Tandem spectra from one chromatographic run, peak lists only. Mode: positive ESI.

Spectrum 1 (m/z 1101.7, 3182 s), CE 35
339.3   5.39
485.3   17.94
486.3   8.76
514.3   4.35
607.3   9.28
647.3   29.49
665.3   100.00
891.4   6.35
892.4   7.26
970.6   5.14
988.5   4.28
1043.4   18.32
1083.5   28.39

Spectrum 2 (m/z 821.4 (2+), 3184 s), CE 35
478.3   20.20
583.4   20.26
668.5   59.62
677.1   36.47
682.5   85.06
690.8   22.84
702.0   30.32
725.0   24.65
733.4   22.05
738.7   31.37
739.4   21.51
799.1   36.99
804.2   54.54
812.7   100.00
1133.6   35.77
1134.6   19.80
1169.4   43.33
1170.6   24.26
1226.5   52.64
1227.5   22.44
1246.6   42.16
1247.6   19.86

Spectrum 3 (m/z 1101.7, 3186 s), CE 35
339.3   5.33
485.3   15.49
486.2   8.43
504.3   5.24
607.3   12.93
647.4   24.55
665.3   100.00
891.4   5.72
892.4   5.74
970.4   5.54
1043.5   18.95
1083.6   29.61

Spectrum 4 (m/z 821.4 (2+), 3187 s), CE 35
478.3   21.84
668.5   83.11
677.0   39.33
682.5   100.00
690.9   33.37
725.1   35.84
733.6   31.30
739.0   60.79
798.9   28.47
804.2   96.09
805.0   22.17
812.4   63.92
813.0   67.77
1070.4   21.29
1133.6   43.99
1134.7   24.50
1169.4   53.37
1170.6   24.73
1226.5   61.47
1227.5   33.79
1246.6   53.66
1247.7   33.98

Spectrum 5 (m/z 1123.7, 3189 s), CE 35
994.6   7.42
1037.6   4.50
1065.6   100.00
1105.7   24.11

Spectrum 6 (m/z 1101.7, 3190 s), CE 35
339.2   4.41
391.2   4.09
485.3   16.21
486.4   7.15
607.2   9.98
647.4   24.73
665.3   100.00
891.4   7.39
892.4   6.37
970.5   6.49
1043.4   17.86
1083.6   25.83

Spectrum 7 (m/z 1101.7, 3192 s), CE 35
339.3   5.61
485.3   20.59
486.3   10.17
607.2   13.53
647.4   28.81
665.3   100.00
745.3   4.21
891.4   4.17
892.4   6.88
970.4   4.80
1043.5   18.13
1083.6   27.76

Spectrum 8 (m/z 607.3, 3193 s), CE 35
363.2   9.88
395.2   100.00
396.3   9.14

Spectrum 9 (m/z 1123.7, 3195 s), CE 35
994.6   7.86
1065.6   100.00
1105.7   24.23

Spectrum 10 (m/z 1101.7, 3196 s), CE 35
339.2   7.65
357.2   4.04
485.3   23.23
486.3   4.18
607.4   13.71
637.3   4.68
647.3   31.86
665.4   100.00
745.2   4.29
891.4   5.74
892.4   4.64
970.5   5.09
1043.5   18.92
1083.7   27.64

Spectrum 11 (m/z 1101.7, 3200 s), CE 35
339.2   5.91
485.2   18.36
486.3   6.65
536.4   4.22
607.3   6.62
647.4   31.96
665.3   100.00
891.4   8.80
892.4   7.58
970.5   5.03
988.4   4.51
1043.4   22.92
1083.5   29.03

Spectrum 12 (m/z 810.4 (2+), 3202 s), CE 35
666.0   18.54
680.0   55.76
722.6   14.92
727.7   4.62
736.5   100.00
788.1   19.91
793.2   8.19
994.5   4.45
1065.4   8.33
1164.5   20.15
1165.6   8.01
1221.5   7.67

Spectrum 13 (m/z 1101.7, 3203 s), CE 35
339.2   5.02
485.3   17.70
486.2   5.94
504.3   5.44
607.3   11.59
647.3   23.41
665.4   100.00
745.4   4.63
891.5   4.94
970.5   5.33
988.7   4.41
1043.4   18.42
1083.5   28.74

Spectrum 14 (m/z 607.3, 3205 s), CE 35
363.2   8.36
395.2   100.00
396.2   9.48

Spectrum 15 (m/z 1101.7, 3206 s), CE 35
339.2   5.49
485.3   19.69
486.3   7.01
607.2   10.00
647.4   26.29
665.3   100.00
892.3   4.74
970.6   4.34
988.5   4.03
1043.5   15.89
1083.7   23.83

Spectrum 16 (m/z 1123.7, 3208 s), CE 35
994.6   7.12
1037.6   4.14
1065.6   100.00
1066.7   4.18
1105.6   23.35

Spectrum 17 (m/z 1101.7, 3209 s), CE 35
339.4   5.48
357.2   4.08
485.4   18.59
486.4   5.94
504.2   4.49
607.4   8.33
647.3   28.20
665.3   100.00
891.4   6.61
892.4   5.35
970.5   5.05
1043.4   18.96
1083.6   30.64

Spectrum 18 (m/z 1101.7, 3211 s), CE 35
339.2   4.91
485.4   18.18
486.3   4.97
504.3   4.73
607.2   10.60
647.3   28.78
665.3   100.00
891.3   4.13
892.3   7.70
970.6   4.58
1043.5   22.73
1083.6   26.27

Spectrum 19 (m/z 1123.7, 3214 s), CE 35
994.6   7.41
1065.6   100.00
1105.6   24.15

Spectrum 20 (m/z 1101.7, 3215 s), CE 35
339.2   5.92
485.3   15.15
486.3   6.50
504.4   4.07
607.3   10.73
647.4   27.42
665.4   100.00
891.3   9.09
892.4   7.99
1043.5   18.55
1083.1   4.37
1083.7   23.56

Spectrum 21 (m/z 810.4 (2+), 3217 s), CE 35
665.8   10.51
666.5   4.09
679.9   58.64
722.6   13.16
727.6   4.69
736.5   100.00
787.9   13.34
788.6   6.38
793.2   7.50
994.4   5.10
1065.5   10.08
1164.5   21.47
1165.6   7.95
1221.6   8.50
1222.7   4.14

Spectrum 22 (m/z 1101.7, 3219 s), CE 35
485.4   14.12
486.4   5.71
504.3   6.05
607.3   11.16
647.3   31.81
665.3   100.00
891.5   7.54
892.5   4.77
970.6   4.21
1043.4   18.81
1083.7   31.01

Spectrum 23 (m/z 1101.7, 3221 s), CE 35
339.1   4.91
485.4   14.14
486.3   8.81
607.3   9.75
632.3   5.33
647.3   22.53
665.3   100.00
891.4   4.79
1043.4   18.57
1083.7   25.61

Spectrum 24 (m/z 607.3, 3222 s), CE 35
363.2   8.94
395.2   100.00
396.2   8.75

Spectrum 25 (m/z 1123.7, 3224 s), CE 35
994.6   7.83
1065.6   100.00
1105.6   24.78

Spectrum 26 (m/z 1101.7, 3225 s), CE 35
339.2   6.23
485.3   16.91
486.4   8.99
504.2   4.10
607.3   9.19
632.3   5.97
647.3   25.78
665.4   100.00
891.5   5.19
892.4   6.00
970.4   5.17
988.5   4.66
1043.5   13.33
1073.6   4.72
1083.6   26.20

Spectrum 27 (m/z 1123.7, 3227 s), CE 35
994.6   7.35
1065.6   100.00
1066.6   4.25
1095.6   4.17
1105.6   24.87

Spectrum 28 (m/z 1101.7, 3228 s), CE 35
339.2   5.46
485.3   11.63
486.3   6.81
504.4   5.40
607.2   6.97
632.3   4.87
647.3   23.51
665.4   100.00
891.6   7.26
892.5   5.86
970.5   5.54
1043.5   21.79
1073.4   4.75
1083.5   24.54

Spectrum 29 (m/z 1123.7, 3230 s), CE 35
994.6   8.01
1037.7   4.35
1065.6   100.00
1066.7   4.43
1095.6   4.07
1105.7   24.28

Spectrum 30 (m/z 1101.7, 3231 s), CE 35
339.2   4.44
391.3   5.76
485.3   17.87
486.4   11.33
504.3   4.97
607.3   12.34
647.3   28.03
665.3   100.00
745.2   6.22
834.2   4.29
891.2   6.24
892.4   6.42
970.5   4.24
988.3   4.08
1043.4   22.08
1083.6   34.40

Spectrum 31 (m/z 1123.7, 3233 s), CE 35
994.6   7.39
1065.6   100.00
1066.7   4.22
1105.6   24.17

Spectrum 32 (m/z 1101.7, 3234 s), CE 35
339.1   4.96
485.2   15.38
486.3   10.24
607.4   7.84
647.4   30.37
665.4   100.00
891.4   6.15
892.5   5.52
970.6   6.36
988.5   4.50
1043.5   19.91
1083.6   25.49

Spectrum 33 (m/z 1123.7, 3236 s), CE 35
994.6   7.57
1037.6   4.29
1065.6   100.00
1105.6   23.78

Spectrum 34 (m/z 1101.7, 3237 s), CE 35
339.1   4.54
485.3   17.49
486.4   5.05
504.2   5.34
607.4   10.54
647.3   27.00
665.3   100.00
891.6   7.16
892.5   5.05
970.6   4.78
988.5   5.23
1043.4   21.42
1083.6   27.27

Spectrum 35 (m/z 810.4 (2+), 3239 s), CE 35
666.0   12.79
680.0   55.66
722.5   16.35
727.7   6.04
736.5   100.00
788.1   17.97
793.2   9.28
994.4   4.75
1065.5   8.98
1164.5   17.35
1165.5   7.96
1221.6   8.31

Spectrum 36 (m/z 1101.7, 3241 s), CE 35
339.3   6.23
485.3   15.55
486.4   9.13
607.4   10.89
647.3   27.71
665.3   100.00
891.4   4.70
892.4   5.44
970.5   5.85
1043.4   18.21
1083.7   27.20

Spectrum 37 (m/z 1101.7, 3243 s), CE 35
339.2   5.73
485.3   20.20
486.2   9.19
504.3   5.42
607.3   11.22
647.4   30.59
664.7   4.77
665.4   100.00
745.3   4.02
891.4   4.97
892.3   5.88
970.6   4.67
988.5   5.41
1043.5   20.80
1083.6   32.15

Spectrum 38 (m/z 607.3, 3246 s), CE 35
363.2   10.08
395.2   100.00
396.3   8.58

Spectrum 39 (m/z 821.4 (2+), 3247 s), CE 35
396.3   17.07
478.2   16.64
577.3   16.19
648.4   22.50
668.6   63.13
676.8   23.32
682.5   87.89
725.1   24.26
730.2   15.99
733.7   31.79
739.0   36.30
799.1   23.25
804.2   54.30
812.7   100.00
962.5   18.88
1133.5   51.76
1169.4   42.38
1170.6   21.95
1226.5   55.76
1227.5   23.63
1246.6   44.68
1247.6   16.36

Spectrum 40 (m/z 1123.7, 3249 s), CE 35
994.6   8.04
1065.6   100.00
1105.6   22.78

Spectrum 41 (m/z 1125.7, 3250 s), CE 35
996.7   6.00
1066.6   47.09
1067.6   100.00
1106.8   8.77
1107.7   24.78

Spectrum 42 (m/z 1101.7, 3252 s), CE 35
339.3   8.12
485.3   17.04
486.2   6.68
504.3   4.02
514.3   4.23
607.3   9.07
632.3   4.14
647.3   26.27
664.7   5.81
665.4   100.00
834.3   4.02
891.4   6.20
892.3   10.49
970.4   4.14
1043.5   19.02
1083.7   27.47

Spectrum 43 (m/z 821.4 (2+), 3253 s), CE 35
396.3   24.32
478.4   38.60
668.3   36.55
668.9   36.18
673.8   30.37
676.8   35.89
682.3   100.00
702.0   26.54
725.1   46.34
733.6   46.19
739.0   55.47
799.2   54.00
804.2   82.57
812.4   54.64
813.1   72.51
962.6   26.78
1133.5   50.24
1169.4   46.29
1226.5   64.26
1227.5   29.83
1246.7   62.89
1247.7   32.18

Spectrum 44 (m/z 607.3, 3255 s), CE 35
363.2   9.73
395.2   100.00
396.2   9.60

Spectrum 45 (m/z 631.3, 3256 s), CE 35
365.3   5.76
387.2   7.06
567.3   6.20
599.3   100.00

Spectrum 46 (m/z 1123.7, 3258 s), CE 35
994.6   7.74
1065.6   100.00
1105.6   24.13

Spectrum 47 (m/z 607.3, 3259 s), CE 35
363.2   9.17
395.2   100.00
396.4   7.84

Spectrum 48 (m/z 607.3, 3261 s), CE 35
363.2   8.94
395.2   100.00
396.3   9.23

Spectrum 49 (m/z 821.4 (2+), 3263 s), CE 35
478.2   21.47
648.3   18.93
659.7   12.04
668.5   54.00
676.9   19.90
682.5   100.00
690.8   14.16
724.9   14.28
733.7   30.96
739.1   40.41
798.8   25.42
804.2   64.45
804.9   24.67
812.7   84.13
1133.5   31.84
1134.7   12.42
1141.7   11.86
1169.5   42.72
1170.6   19.09
1226.5   41.89
1227.6   33.23
1246.7   36.89

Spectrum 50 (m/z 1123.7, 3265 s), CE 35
994.6   7.05
1065.6   100.00
1066.8   4.65
1095.7   4.45
1105.7   25.07

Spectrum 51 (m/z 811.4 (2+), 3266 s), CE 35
666.2   14.76
667.1   4.03
671.8   4.02
680.2   52.64
681.0   15.03
722.9   16.31
727.8   4.86
736.3   35.50
737.1   100.00
788.3   17.22
789.1   6.71
793.6   12.49
802.0   6.40
1065.5   5.64
1066.5   6.51
1164.5   13.49
1165.6   15.84
1166.5   6.03
1221.6   4.17
1222.6   7.23

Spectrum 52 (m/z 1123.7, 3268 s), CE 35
994.5   8.28
1065.6   100.00
1105.7   24.12

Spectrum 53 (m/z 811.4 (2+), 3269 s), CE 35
666.2   15.39
667.0   4.90
679.8   19.10
680.5   45.90
722.8   11.07
723.5   4.47
736.7   100.00
737.5   31.71
788.7   21.14
793.6   7.78
802.0   6.83
1065.5   4.20
1066.5   6.65
1164.6   13.42
1165.5   15.17
1166.6   4.41
1221.6   4.71
1222.6   6.45

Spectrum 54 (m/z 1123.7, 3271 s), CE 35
994.6   6.62
1037.6   4.45
1065.6   100.00
1105.6   25.27

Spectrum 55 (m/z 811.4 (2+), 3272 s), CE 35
666.4   16.28
680.3   57.23
681.0   12.49
723.2   16.86
728.1   6.99
736.8   100.00
737.5   35.64
788.3   20.21
789.0   9.36
793.3   6.23
794.1   5.58
1065.4   5.46
1066.5   6.84
1164.5   10.23
1165.5   17.04
1166.6   5.61
1222.6   7.53

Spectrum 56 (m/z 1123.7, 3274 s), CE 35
994.5   7.37
1037.6   4.15
1065.6   100.00
1066.7   4.07
1105.7   24.60

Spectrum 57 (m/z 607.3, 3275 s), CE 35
363.2   10.63
395.2   100.00
396.2   9.56

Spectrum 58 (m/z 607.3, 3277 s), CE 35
363.2   9.61
395.2   100.00
396.4   9.33

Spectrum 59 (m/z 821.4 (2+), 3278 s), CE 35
396.3   20.36
478.3   22.77
648.3   19.48
668.6   57.57
682.3   49.15
683.1   31.96
691.2   19.86
702.2   17.27
725.1   20.95
738.8   27.61
799.1   26.15
804.3   53.17
805.1   27.39
812.7   100.00
813.4   29.42
962.5   15.71
1133.5   34.89
1169.6   28.96
1226.5   26.49
1227.5   24.49
1246.6   31.30
1247.6   15.41

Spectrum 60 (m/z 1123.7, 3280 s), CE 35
994.6   7.21
1037.6   4.06
1065.6   100.00
1066.6   4.73
1105.7   25.07

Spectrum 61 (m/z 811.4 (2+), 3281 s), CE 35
666.2   19.56
679.8   24.49
680.5   66.41
722.9   20.61
728.1   9.09
736.5   63.67
737.1   100.00
737.9   4.93
788.3   28.05
789.0   10.78
793.5   14.12
794.5   4.38
802.1   8.24
994.5   4.49
1065.5   9.36
1066.5   8.73
1164.5   18.19
1165.5   21.79
1166.5   8.00
1221.6   5.89
1222.6   10.98

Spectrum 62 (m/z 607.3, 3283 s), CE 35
363.3   8.75
395.2   100.00
396.3   9.83

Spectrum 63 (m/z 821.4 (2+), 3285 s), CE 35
668.6   59.47
677.2   28.86
682.3   51.17
683.1   34.99
691.0   28.12
725.1   24.80
733.7   30.37
738.8   21.07
739.5   22.19
799.0   19.43
804.2   35.64
805.0   33.62
812.4   34.62
813.2   100.00
1133.5   37.57
1134.4   21.45
1169.4   38.09
1170.5   20.91
1226.5   37.06
1227.6   32.06
1246.6   27.17
1247.7   24.08

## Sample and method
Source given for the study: Hevea brasiliensis
Acquired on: LTQ-FT (Thermo Fisher Scientific)
This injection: isolate: KDRI2022_MSR1_SSP002; tissue: leaf; organism: Hevea brasiliensis
Study: Hevea brasiliensis leaf metabolite analysis
Repository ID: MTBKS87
